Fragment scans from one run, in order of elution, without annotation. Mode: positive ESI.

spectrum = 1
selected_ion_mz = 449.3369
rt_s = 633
#m/z	abundance
59.062	45
449.337	100

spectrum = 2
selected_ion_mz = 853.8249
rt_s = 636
#m/z	abundance
551.498	10
552.504	28
553.509	46
554.513	36
577.515	13
578.522	52
579.525	100
580.528	84
581.536	2
836.767	2

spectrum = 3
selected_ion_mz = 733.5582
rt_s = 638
#m/z	abundance
184.072	35
185.073	8
340.285	4
592.552	3
603.529	1
733.556	100

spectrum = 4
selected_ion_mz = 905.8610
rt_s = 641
#m/z	abundance
602.520	10
603.528	29
604.536	66
605.542	100
606.545	85
607.556	16
608.560	13
631.556	5
632.559	6
888.800	15

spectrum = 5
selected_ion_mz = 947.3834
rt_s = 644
#m/z	abundance
611.891	9
612.877	6
613.886	4
642.932	12
643.930	21
644.934	7
644.956	7
645.957	5
933.798	12
947.386	100

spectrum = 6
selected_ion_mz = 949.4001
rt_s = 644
#m/z	abundance
603.522	1
612.881	7
612.914	2
613.902	11
643.937	1
644.943	27
645.942	13
867.673	1
889.631	1
949.396	100

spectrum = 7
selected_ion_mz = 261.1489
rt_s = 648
#m/z	abundance
98.972	75
109.061	7
139.999	7
141.007	15
158.992	16
160.004	8
160.036	100
201.077	36

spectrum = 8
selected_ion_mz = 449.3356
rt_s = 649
#m/z	abundance
59.063	55
367.264	7
368.348	7
449.341	100

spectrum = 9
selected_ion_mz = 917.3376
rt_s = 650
#m/z	abundance
601.523	6
603.531	21
604.534	4
612.886	52
613.886	22
617.549	30
618.537	6
618.577	3
898.877	3
917.345	100

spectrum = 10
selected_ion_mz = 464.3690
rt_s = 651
#m/z	abundance
74.097	88
88.113	9
102.130	6
321.212	3
343.010	21
377.243	2
447.120	6
447.344	6
464.369	100

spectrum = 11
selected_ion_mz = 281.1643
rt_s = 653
#m/z	abundance
121.030	3
122.032	3
123.035	3
149.022	56
150.027	75
151.028	100
205.087	5
206.089	7
207.092	17
281.166	21

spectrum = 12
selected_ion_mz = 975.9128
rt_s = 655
#m/z	abundance
88.114	4
579.527	8
835.675	5
871.948	4
873.773	24
874.737	17
874.764	3
874.795	37
909.807	3
975.914	100

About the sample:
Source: Mus musculus
Treatment: control diet
Time: 16 weeks of age
Material: sciatic nerve
Strain: C57BL/6
Project: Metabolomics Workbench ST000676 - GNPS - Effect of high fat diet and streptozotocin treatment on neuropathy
